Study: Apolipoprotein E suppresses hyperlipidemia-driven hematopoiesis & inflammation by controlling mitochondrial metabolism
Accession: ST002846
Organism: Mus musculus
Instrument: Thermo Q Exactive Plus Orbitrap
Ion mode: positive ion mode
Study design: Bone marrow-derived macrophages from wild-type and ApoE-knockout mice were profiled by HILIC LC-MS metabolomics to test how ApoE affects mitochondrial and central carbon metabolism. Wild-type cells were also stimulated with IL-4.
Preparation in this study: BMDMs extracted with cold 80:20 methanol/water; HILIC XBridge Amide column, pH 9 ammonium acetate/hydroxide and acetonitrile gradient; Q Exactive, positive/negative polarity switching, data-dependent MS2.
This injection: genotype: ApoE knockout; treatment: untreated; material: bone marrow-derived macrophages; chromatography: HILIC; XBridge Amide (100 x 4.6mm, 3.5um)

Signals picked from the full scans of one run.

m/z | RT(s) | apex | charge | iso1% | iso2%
224.0880 | 243 | 8.9e4 | - | - | -
208.0751 | 243 | 7.3e4 | - | - | -
199.0389 | 245 | 1.5e5 | - | - | -
225.0719 | 245 | 9.4e4 | - | - | -
146.1651 | 247 | 1.6e5 | - | - | -
277.1045 | 248 | 6.5e5 | - | - | -
60.0446 | 248 | 5.8e5 | - | - | -
226.1647 | 248 | 4.2e5 | - | - | -
231.1198 | 248 | 2.1e5 | - | - | -
365.1566 | 248 | 1.5e5 | - | - | -
349.1828 | 248 | 1.1e5 | - | - | -
265.1408 | 248 | 6.3e4 | - | - | -
253.1756 | 250 | 8.6e5 | 1 | 10 | -
432.2797 | 250 | 7.1e5 | 1 | 19 | -
240.1802 | 250 | 5.1e5 | - | - | -
476.3059 | 250 | 4.1e5 | 1 | 25 | -
287.1962 | 250 | 3.6e5 | 1 | 20 | -
305.1567 | 250 | 3.5e5 | - | - | -
267.0991 | 250 | 2.8e5 | - | - | -
520.3322 | 250 | 2.5e5 | - | - | -
285.2281 | 250 | 2.2e5 | - | - | -
321.1306 | 250 | 2.2e5 | - | - | -
251.1252 | 250 | 1.6e5 | - | - | -
301.2120 | 250 | 1.4e5 | - | - | -
315.2274 | 250 | 1.4e5 | - | - | -
297.2015 | 250 | 1.3e5 | - | - | -
262.2011 | 250 | 1.2e5 | - | - | -
288.2529 | 250 | 1.1e5 | - | - | -
370.2430 | 250 | 1.1e5 | - | - | -
273.1680 | 250 | 9.9e4 | - | - | -
150.0549 | 250 | 9.8e4 | - | - | -
268.2116 | 250 | 9.7e4 | - | - | -
102.0549 | 250 | 9.1e4 | - | - | -
281.1147 | 250 | 8.8e4 | - | - | -
267.1202 | 250 | 7.2e4 | - | - | -
608.3838 | 250 | 7.0e4 | - | - | -
225.0293 | 252 | 1.1e6 | 1 | 8 | -
184.0028 | 252 | 5.3e5 | - | - | -
251.1851 | 252 | 3.2e5 | - | - | -
393.2854 | 252 | 3.0e5 | 1 | 22 | -
173.1284 | 252 | 2.9e5 | - | - | -
209.0518 | 252 | 2.7e5 | - | - | -
243.1589 | 252 | 1.6e5 | - | - | -
282.1462 | 252 | 1.4e5 | - | - | -
434.3119 | 252 | 1.4e5 | - | - | -
283.0941 | 252 | 1.3e5 | - | - | -
182.1386 | 252 | 1.3e5 | - | - | -
564.3578 | 252 | 1.3e5 | - | - | -
315.1909 | 252 | 1.3e5 | - | - | -
329.2066 | 252 | 1.2e5 | - | - | -
313.2117 | 252 | 1.1e5 | - | - | -
131.0814 | 252 | 1.1e5 | - | - | -
138.0913 | 252 | 1.0e5 | - | - | -
193.1435 | 252 | 1.0e5 | - | - | -
223.1536 | 252 | 8.7e4 | - | - | -
226.1283 | 252 | 8.5e4 | - | - | -
146.0599 | 252 | 8.5e4 | - | - | -
160.8803 | 252 | 8.2e4 | - | - | -
268.9804 | 252 | 7.2e4 | - | - | -
295.1306 | 252 | 6.9e4 | - | - | -
283.1303 | 252 | 6.2e4 | - | - | -
331.1859 | 252 | 6.0e4 | - | - | -
227.1751 | 253 | 4.6e5 | 1 | 16 | -
273.1807 | 253 | 2.5e5 | - | - | -
195.1301 | 253 | 2.2e5 | - | - | -
182.0810 | 253 | 1.9e5 | - | - | -
128.0705 | 253 | 1.7e5 | - | - | -
126.0549 | 253 | 1.3e5 | - | - | -
243.0020 | 253 | 8.6e4 | - | - | -
340.2587 | 253 | 8.2e4 | - | - | -
90.0913 | 253 | 6.9e4 | - | - | -
195.1056 | 253 | 6.3e4 | - | - | -
331.2221 | 253 | 5.8e4 | - | - | -
283.1748 | 255 | 4.9e5 | - | - | -
207.1590 | 255 | 4.5e5 | - | - | -
195.1319 | 255 | 3.9e5 | - | - | -
195.1153 | 255 | 3.5e5 | - | - | -
209.1382 | 255 | 2.6e5 | - | - | -
212.1636 | 255 | 1.7e5 | - | - | -
175.1076 | 255 | 1.6e5 | - | - | -
195.1107 | 255 | 1.4e5 | - | - | -
168.0253 | 255 | 1.4e5 | - | - | -
227.1638 | 255 | 1.3e5 | - | - | -
324.1579 | 255 | 1.2e5 | - | - | -
212.1595 | 255 | 1.2e5 | - | - | -
70.0652 | 255 | 9.9e4 | - | - | -
111.0916 | 255 | 9.8e4 | - | - | -
276.1438 | 255 | 9.5e4 | - | - | -
195.1372 | 255 | 9.4e4 | - | - | -
245.8579 | 255 | 6.7e4 | - | - | -
269.0784 | 255 | 6.7e4 | - | - | -
154.0860 | 255 | 6.5e4 | - | - | -
195.1540 | 255 | 5.8e4 | - | - | -
271.1537 | 255 | 5.7e4 | - | - | -
180.1017 | 255 | 5.2e4 | - | - | -
124.0869 | 257 | 1.0e6 | 1 | 8 | -
247.1665 | 257 | 8.5e5 | 1 | 12 | -
302.2433 | 257 | 8.0e5 | 1 | 16 | -
74.0964 | 257 | 6.6e5 | - | - | -
224.1855 | 257 | 5.6e5 | - | - | -
